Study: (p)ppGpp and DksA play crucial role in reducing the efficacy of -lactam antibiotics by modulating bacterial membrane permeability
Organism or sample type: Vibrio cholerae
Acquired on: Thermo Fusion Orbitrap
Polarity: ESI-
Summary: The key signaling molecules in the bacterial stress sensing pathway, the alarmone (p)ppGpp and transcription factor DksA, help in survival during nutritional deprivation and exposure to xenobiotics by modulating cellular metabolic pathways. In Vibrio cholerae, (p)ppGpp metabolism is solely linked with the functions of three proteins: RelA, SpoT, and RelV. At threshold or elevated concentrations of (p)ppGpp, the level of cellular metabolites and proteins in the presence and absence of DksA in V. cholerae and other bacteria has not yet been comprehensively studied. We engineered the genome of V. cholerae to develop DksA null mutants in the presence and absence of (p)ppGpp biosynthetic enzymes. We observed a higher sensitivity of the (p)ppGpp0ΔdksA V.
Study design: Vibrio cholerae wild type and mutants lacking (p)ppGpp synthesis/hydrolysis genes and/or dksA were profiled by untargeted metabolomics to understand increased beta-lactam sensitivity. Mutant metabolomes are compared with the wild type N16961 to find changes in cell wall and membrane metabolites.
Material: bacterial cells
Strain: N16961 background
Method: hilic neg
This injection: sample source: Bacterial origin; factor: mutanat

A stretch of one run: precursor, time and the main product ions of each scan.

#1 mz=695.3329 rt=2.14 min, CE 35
strong (>30%): 195.9756 193.9786 142.9725 140.9754 125.9458 123.9490 89.9694 87.9724 72.9428 70.9457
medium (5-30%): 491.4878 464.9874 462.9879 438.4848 436.4867 356.9817 302.9803 301.9830 250.9763 248.9791 197.9726 144.9695

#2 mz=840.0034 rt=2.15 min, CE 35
strong (>30%): 464.9857 463.9876 462.9893 197.9728 195.9753 193.9785 144.9692 142.9724 140.9751 123.9488 89.9691 87.9723 72.9426 70.9456
medium (5-30%): 500.3233 483.3192 464.3186 412.9832 410.9844 356.9823 127.9429 125.9459

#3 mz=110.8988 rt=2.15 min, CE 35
strong (>30%): 110.8989 75.0082
medium (5-30%): 75.0517 74.9361 56.9769

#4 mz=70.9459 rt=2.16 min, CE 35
strong (>30%): 68.3234 66.1468

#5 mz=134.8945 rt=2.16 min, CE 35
strong (>30%): 134.8942 99.9254
weak (<5%): 102.0976 78.9456

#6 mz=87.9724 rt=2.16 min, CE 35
strong (>30%): 70.7089 58.7240 53.8787 53.1801

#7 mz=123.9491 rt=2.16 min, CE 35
strong (>30%): 111.1273 99.0038 83.0633 81.1153

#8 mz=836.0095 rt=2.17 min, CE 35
strong (>30%): 481.3238 480.6581 479.9911 462.9880 462.3240 444.6570 409.9854 354.9855 301.9823 195.9755 193.9785 142.9726 140.9753 125.9459 123.9487 89.9693 87.9722 72.9426 70.9457
medium (5-30%): 460.9918 426.3206 407.9875

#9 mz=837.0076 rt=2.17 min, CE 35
strong (>30%): 480.6570 462.9896 356.9831 354.9852 193.9785 142.9724 140.9755 125.9462 123.9489 89.9693 87.9723 72.9428 70.9458
medium (5-30%): 463.9875 436.4870 409.9862 408.9870 407.9879 355.9839 248.9781 195.9757 144.9693

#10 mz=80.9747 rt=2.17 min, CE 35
strong (>30%): 77.0766 67.6059 65.2536 64.2357 56.6508 55.5589 53.1038

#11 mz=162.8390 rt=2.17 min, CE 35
strong (>30%): 162.8386
medium (5-30%): 93.5159 89.4926 82.1757 61.0540 58.6912 51.8229

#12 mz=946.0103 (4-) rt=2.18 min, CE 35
strong (>30%): 142.9723 140.9753 89.9692 87.9721 72.9428 70.9458
medium (5-30%): 1729.3405 785.0013 606.9917 499.6528 481.9883 464.9856 464.3242 463.6552 462.9891 446.6536 445.9885 445.3208 428.3186 144.9694 125.9457 123.9488

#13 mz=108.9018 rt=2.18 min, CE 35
strong (>30%): 108.9015
medium (5-30%): 94.6119 82.9747 80.7379 72.8330 69.9248 68.2229 68.1557 65.2783 50.6644

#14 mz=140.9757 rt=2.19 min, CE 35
strong (>30%): 70.9457 59.0135
medium (5-30%): 129.2640 118.6611 102.3974 86.6756 64.3066 62.8348 57.4117 53.9802 52.8204

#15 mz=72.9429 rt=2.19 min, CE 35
strong (>30%): 72.9428 70.9763 61.0173 54.1480 50.9096

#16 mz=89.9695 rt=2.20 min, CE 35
strong (>30%): 87.7452 86.1158 77.0098 75.5871 72.4836 70.2710 67.1729 62.3320 56.2378

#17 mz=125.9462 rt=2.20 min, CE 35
strong (>30%): 96.8712 79.8958 68.9952 52.0820

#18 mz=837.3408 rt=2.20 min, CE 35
strong (>30%): 464.3212 462.9893 427.6538 409.9854 407.9892 356.9824 355.9837 354.9860 195.9757 193.9785 142.9727 140.9753 125.9460 123.9489 89.9693 87.9722 72.9426 70.9456
medium (5-30%): 479.9918 463.6545 445.3211 122.8511

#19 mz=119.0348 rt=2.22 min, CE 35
strong (>30%): 59.0135

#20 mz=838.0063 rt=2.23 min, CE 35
strong (>30%): 356.9844 202.2504 195.9752 142.9723 140.9752 132.1474 111.9013 89.9692 88.9480 87.9721 72.9426 70.9457 58.9405 57.9552

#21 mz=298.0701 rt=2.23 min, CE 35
strong (>30%): 229.7358 187.9349 177.0289 106.0058 75.0950

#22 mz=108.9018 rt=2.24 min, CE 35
strong (>30%): 108.9017
medium (5-30%): 105.6988 87.3999 75.7591 64.6132 61.5392 61.4542 52.7453

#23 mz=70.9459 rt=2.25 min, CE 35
strong (>30%): 69.1682 68.9890 68.7560 67.2118 67.1932 67.1751 67.1059 66.9210 66.4048 65.0272 63.6262 63.1683 62.0511 58.9806 58.6424 57.3543 54.9093 54.4293 53.7037 52.0567 51.2407 50.3885

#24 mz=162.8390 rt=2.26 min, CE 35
strong (>30%): 162.8383
medium (5-30%): 59.0135 55.9521 52.8988

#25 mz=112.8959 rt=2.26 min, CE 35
strong (>30%): 68.9954
medium (5-30%): 99.0850 76.0043 58.5298

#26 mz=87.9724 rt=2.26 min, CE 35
strong (>30%): 84.9351 77.9048 72.7429 69.0422 68.8596 50.8868

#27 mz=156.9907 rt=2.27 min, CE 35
strong (>30%): 59.0135

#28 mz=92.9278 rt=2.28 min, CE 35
strong (>30%): 92.9276 65.0141 62.8854 55.9123

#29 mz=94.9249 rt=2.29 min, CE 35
strong (>30%): 89.5749 86.7968 84.6665 80.5086 56.1412 53.2124 50.2527

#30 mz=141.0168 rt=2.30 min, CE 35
strong (>30%): 59.0135
weak (<5%): 127.0048 66.8844 56.0630
